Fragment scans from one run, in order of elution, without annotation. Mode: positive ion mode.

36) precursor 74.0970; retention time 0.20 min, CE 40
56.0502 1.0
57.0705 1.2
74.0971 100.0

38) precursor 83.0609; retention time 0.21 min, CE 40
57.3051 56.4
58.0901 67.9
78.2665 88.7
83.0609 100.0

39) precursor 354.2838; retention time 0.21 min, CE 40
51.0654 46.7
53.0015 42.7
70.0816 45.3
89.9583 49.8
103.0757 51.7
220.9315 100.0
297.3592 52.7

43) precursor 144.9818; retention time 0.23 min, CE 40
52.9872 33.0
53.7232 47.9
62.9297 59.4
69.8133 38.3
121.9663 100.0
130.2901 35.1

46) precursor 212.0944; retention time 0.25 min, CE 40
51.7118 9.6
54.5707 10.1
55.0645 10.5
56.5298 12.5
62.6596 9.6
88.3565 10.5
157.0817 14.4
203.4200 12.4
212.0952 100.0

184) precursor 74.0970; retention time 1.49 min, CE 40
74.0971 100.0
74.5132 2.2

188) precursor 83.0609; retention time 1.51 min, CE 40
51.4778 100.0
54.9944 91.0

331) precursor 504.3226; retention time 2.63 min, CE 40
174.1279 69.0
221.2298 19.2
326.2061 25.2
375.1709 87.9
428.7513 20.4
431.2337 35.6
487.2964 96.9
504.3261 100.0

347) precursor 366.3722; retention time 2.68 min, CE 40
73.0667 11.2
186.9445 15.5
216.1985 21.7
216.2241 100.0
366.3732 63.1

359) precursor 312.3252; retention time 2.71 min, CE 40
57.0705 2.6
72.0447 2.6
75.8868 1.1
133.8378 1.1
216.9471 3.9
216.9738 4.3
278.7948 1.1
279.2355 1.4
284.0138 1.1
312.3257 100.0

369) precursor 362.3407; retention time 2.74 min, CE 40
133.8409 26.0
157.0681 21.0
215.9158 81.0
215.9418 100.0
284.2455 18.3
345.2763 19.6

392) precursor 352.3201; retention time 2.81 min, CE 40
54.9973 11.9
210.1489 11.5
215.8132 100.0
226.1870 13.4
279.2519 16.8
352.3188 24.2

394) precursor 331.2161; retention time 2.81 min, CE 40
116.0998 2.9
126.9120 2.2
147.8961 2.6
158.0961 6.7
231.8715 2.5
258.3075 2.2
285.1395 3.2
301.1689 7.0
331.2166 100.0

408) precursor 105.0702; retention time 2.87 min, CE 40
53.0048 4.9
79.0550 31.8
95.0496 13.4
103.0546 20.1
105.0703 100.0

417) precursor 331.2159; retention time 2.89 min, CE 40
158.0956 100.0
159.0991 75.2
173.8173 72.0
189.2099 63.5
297.1891 57.5
300.1566 84.7
302.1697 61.9

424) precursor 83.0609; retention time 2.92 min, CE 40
50.0976 75.0
64.6196 76.5
69.8135 100.0
80.1918 82.3

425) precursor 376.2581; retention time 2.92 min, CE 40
57.0706 7.7
82.0137 5.5
157.0812 6.4
256.0228 7.2
376.2588 100.0

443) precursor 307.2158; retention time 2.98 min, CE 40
133.8398 9.9
134.0964 37.7
215.0928 100.0
215.1175 23.9
226.1988 11.6
264.1359 9.5

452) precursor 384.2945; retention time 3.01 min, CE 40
59.0500 76.9
116.1007 13.6
136.8479 14.8
142.8375 14.8
216.7802 100.0
226.2111 18.7
287.3366 14.1
314.8833 13.9
318.1186 17.2
367.2699 49.7

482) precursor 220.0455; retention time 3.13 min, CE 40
60.9291 17.9
83.0861 53.3
109.9052 18.7
130.0323 100.0
133.8459 23.8
148.0868 21.6
176.1187 79.5
186.9459 19.5
202.1228 54.1
220.0467 31.8

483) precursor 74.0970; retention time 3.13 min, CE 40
54.9260 2.3
65.2991 2.6
65.3030 2.3
74.0970 100.0

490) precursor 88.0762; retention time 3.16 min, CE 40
54.3439 11.2
70.0657 31.5
70.1163 10.5
79.3093 14.2
88.0762 100.0

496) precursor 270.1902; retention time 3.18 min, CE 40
67.9347 7.0
75.0192 7.1
103.0750 11.0
131.9415 8.3
133.8352 8.2
214.9407 100.0
214.9663 11.2
226.1980 8.6
253.1633 13.6

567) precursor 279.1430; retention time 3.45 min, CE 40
69.0343 36.5
87.0449 32.4
184.9955 28.9
220.2076 100.0
226.1907 31.5
279.1421 37.4

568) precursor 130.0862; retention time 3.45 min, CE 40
71.5329 73.8
71.5848 85.6
73.9824 80.8
77.6801 90.0
78.8140 80.2
109.0542 86.3
111.6203 79.5
115.4006 100.0

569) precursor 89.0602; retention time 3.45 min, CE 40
89.0601 100.0

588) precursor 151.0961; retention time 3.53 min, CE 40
56.5854 53.4
57.0188 52.3
89.0598 100.0
90.3257 55.9
100.5340 66.6

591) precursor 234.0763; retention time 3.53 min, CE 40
112.0734 24.7
144.9933 100.0
234.0758 67.0

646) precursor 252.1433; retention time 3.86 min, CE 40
115.8982 24.1
117.1544 24.2
218.1349 100.0
218.1611 46.2

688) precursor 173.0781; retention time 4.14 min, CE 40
58.0658 97.4
93.0911 81.5
116.0173 84.8
173.0788 100.0

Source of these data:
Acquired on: Thermo Q Exactive Orbitrap
Material: DMEM with 10% fetal bovine serum
Run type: medium control
Sample: group: DON; chromatography: HILIC; SeQuant ZIC-pHILIC 5um polymer, 150x2.1mm
Data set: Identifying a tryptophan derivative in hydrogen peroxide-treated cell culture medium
